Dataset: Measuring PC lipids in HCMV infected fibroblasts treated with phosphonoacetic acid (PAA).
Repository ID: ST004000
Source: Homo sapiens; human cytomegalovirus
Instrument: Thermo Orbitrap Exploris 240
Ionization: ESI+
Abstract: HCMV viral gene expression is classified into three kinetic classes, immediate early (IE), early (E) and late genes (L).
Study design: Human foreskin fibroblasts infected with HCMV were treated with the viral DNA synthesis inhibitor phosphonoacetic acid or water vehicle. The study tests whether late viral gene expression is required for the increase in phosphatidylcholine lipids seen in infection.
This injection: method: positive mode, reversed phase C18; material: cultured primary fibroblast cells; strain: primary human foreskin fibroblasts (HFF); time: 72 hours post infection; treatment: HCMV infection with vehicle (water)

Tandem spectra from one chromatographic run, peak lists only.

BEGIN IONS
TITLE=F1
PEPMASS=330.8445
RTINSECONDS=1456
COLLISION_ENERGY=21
54.0322 14
59.9556 13
66.0503 14
78.0798 13
202.0776 100
234.1264 14
322.3960 13
330.8445 26
END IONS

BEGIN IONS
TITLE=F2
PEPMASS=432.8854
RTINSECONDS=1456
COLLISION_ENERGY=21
50.9323 18
98.9840 47
181.1501 19
202.0771 100
210.9499 20
241.1270 18
320.9191 23
432.8852 38
END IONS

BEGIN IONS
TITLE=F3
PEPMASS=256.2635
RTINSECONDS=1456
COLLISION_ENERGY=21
111.9176 2
118.9181 1
119.0016 1
154.1390 1
194.0091 11
195.8225 1
202.0776 7
203.0834 2
256.2634 100
END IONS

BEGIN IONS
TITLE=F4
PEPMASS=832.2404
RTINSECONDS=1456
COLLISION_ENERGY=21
202.0778 21
221.0851 13
225.0434 5
239.0954 9
281.0513 14
299.0621 17
313.2978 5
355.0697 49
359.0274 7
415.0380 9
427.0122 5
494.6969 5
641.2566 5
832.2399 100
END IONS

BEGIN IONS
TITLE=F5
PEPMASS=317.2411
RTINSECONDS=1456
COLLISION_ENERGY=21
102.1278 86
202.0778 100
246.2486 21
304.9384 19
END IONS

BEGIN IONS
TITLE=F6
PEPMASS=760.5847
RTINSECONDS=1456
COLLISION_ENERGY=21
149.0450 55
202.0780 100
281.0516 74
283.0479 34
299.0621 93
301.0594 48
355.0709 33
356.0733 34
357.0694 51
359.0298 44
361.0255 35
417.0372 37
429.0886 37
505.1060 48
END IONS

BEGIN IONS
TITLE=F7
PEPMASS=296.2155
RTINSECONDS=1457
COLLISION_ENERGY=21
83.9631 6
90.9767 15
119.0046 6
125.1073 17
160.0847 6
165.8940 6
202.0777 39
207.1852 43
264.9492 6
296.2153 100
END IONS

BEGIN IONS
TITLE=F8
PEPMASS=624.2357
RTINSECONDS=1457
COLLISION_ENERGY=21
73.0555 16
122.9751 17
139.9853 19
202.0775 100
203.0842 23
221.0840 21
221.1675 16
239.0949 37
295.1028 43
484.2886 19
486.2473 18
511.9398 19
592.1197 18
624.2333 54
END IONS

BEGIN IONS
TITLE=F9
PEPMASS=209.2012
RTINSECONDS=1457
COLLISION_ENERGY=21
149.0234 2
198.8764 2
202.0775 13
209.2012 100
END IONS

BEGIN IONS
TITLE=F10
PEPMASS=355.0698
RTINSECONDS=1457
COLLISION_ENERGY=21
61.0669 9
73.0468 13
73.9078 7
134.9273 8
135.0015 7
143.1357 7
202.0778 39
203.0817 8
285.0093 17
320.7731 8
355.0701 100
END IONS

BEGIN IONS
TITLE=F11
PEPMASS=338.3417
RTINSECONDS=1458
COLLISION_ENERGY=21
62.9983 13
77.0754 12
113.9083 12
125.9039 12
147.9491 12
202.0780 84
338.3420 100
END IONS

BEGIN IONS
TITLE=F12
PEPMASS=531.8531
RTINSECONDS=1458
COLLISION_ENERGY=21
87.1040 81
95.0230 100
109.0748 89
348.0722 99
END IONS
